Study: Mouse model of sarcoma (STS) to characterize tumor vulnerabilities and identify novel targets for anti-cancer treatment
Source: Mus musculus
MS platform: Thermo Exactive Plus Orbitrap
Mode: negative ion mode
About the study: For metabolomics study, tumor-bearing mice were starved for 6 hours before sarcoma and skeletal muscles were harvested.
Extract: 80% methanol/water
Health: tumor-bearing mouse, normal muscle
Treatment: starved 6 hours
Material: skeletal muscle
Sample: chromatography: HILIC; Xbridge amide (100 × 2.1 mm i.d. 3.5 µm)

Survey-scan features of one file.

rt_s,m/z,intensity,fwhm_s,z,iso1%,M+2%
571,345.215,2.9e4,26,-,-,-
571,256.921,2.8e4,10,-,-,-
571,114.936,2.8e4,46,-,-,-
571,216.977,2.6e4,10,-,-,-
571,175.025,2.4e4,91,-,-,-
571,173.957,2.3e4,5,-,-,-
571,202.120,2.3e4,15,-,-,-
571,288.932,2.1e4,9,-,-,-
571,416.900,2.1e4,8,-,-,-
571,164.956,2.0e4,9,-,-,-
571,264.960,1.8e4,12,-,-,-
571,400.868,1.8e4,8,-,-,-
571,254.932,1.6e4,11,-,-,-
571,272.901,1.4e4,8,-,-,-
571,378.946,1.3e4,8,-,-,-
571,138.999,1.3e4,12,-,-,-
571,224.999,1.2e4,9,-,-,-
571,179.976,1.1e4,10,-,-,-
571,137.025,9.8e3,18,-,-,-
573,162.960,1.3e5,13,-,-,-
573,176.044,7.2e4,23,-,-,-
573,206.950,7.0e4,12,-,-,-
573,216.929,5.3e4,21,-,-,-
573,280.957,2.4e4,12,-,-,-
573,342.883,2.2e4,12,-,-,-
573,354.973,2.0e4,15,-,-,-
573,206.929,1.9e4,9,-,-,-
573,162.968,1.8e4,10,-,-,-
573,408.855,1.7e4,5,-,-,-
573,276.950,1.5e4,9,-,-,-
573,432.873,1.4e4,8,-,-,-
573,314.906,1.3e4,13,-,-,-
573,220.179,1.2e4,76,-,-,-
574,204.913,2.9e5,15,-,-,-
574,310.878,5.6e4,14,-,-,-
574,302.891,5.0e4,12,-,-,-
574,144.975,3.6e4,21,-,-,-
574,350.871,2.5e4,11,-,-,-
574,206.912,1.9e4,15,-,-,-
574,280.928,1.9e4,11,-,-,-
574,159.010,1.6e4,68,-,-,-
574,312.916,1.3e4,10,-,-,-
574,200.962,1.1e4,8,-,-,-
574,274.961,9.2e3,5,-,-,-
574,238.917,8.1e3,10,-,-,-
575,244.906,1.2e5,14,-,-,-
575,134.973,9.1e4,22,-,-,-
575,240.964,6.1e4,24,-,-,-
575,214.940,5.8e4,19,-,-,-
575,236.919,5.4e4,16,-,-,-
575,100.986,2.4e4,11,-,-,-
575,338.942,2.1e4,13,-,-,-
575,366.845,2.1e4,22,-,-,-
575,416.843,2.0e4,11,-,-,-
575,240.890,2.0e4,48,-,-,-
575,199.008,2.0e4,15,-,-,-
575,238.901,1.4e4,10,-,-,-
575,196.929,1.1e4,10,-,-,-
575,113.055,1.0e4,37,-,-,-
575,152.044,7.3e3,15,-,-,-
577,260.880,4.9e4,25,-,-,-
577,138.942,4.7e4,21,-,-,-
577,281.108,2.8e4,17,-,-,-
577,240.118,2.0e4,44,-,-,-
577,314.980,1.8e4,24,-,-,-
577,174.918,1.2e4,22,-,-,-
577,234.976,1.1e4,114,-,-,-
577,212.958,1.1e4,13,-,-,-
577,296.931,1.1e4,20,-,-,-
577,188.966,1.0e4,62,-,-,-
577,424.829,8.1e3,24,-,-,-
578,114.980,7.9e4,27,-,-,-
578,125.043,6.7e4,10,-,-,-
578,194.947,3.6e4,25,-,-,-
578,198.962,3.3e4,17,-,-,-
578,326.852,2.9e4,33,-,-,-
578,172.929,2.7e4,17,-,-,-
578,176.936,2.1e4,75,-,-,-
578,232.950,1.4e4,13,-,-,-
578,196.926,1.0e4,18,-,-,-
578,199.002,8.9e3,62,-,-,-
578,242.019,8.3e3,12,-,-,-
578,136.052,6.6e3,25,-,-,-
578,254.968,6.5e3,6,-,-,-
578,297.194,6.2e3,19,-,-,-
580,110.072,1.5e5,22,1,6,-
580,220.887,1.1e5,23,-,-,-
580,160.950,6.8e4,23,-,-,-
580,192.958,6.2e4,29,-,-,-
580,505.989,3.5e4,86,-,-,-
580,348.044,2.0e4,69,-,-,-
580,184.986,1.5e4,74,-,-,-
580,134.926,1.3e4,26,-,-,-
580,448.790,1.1e4,25,-,-,-
580,384.996,1.1e4,19,-,-,-
580,230.914,1.0e4,18,-,-,-
580,463.978,9.8e3,28,-,-,-
580,263.977,9.3e3,42,-,-,-
580,236.948,8.2e3,59,-,-,-
580,254.875,7.7e3,12,-,-,-
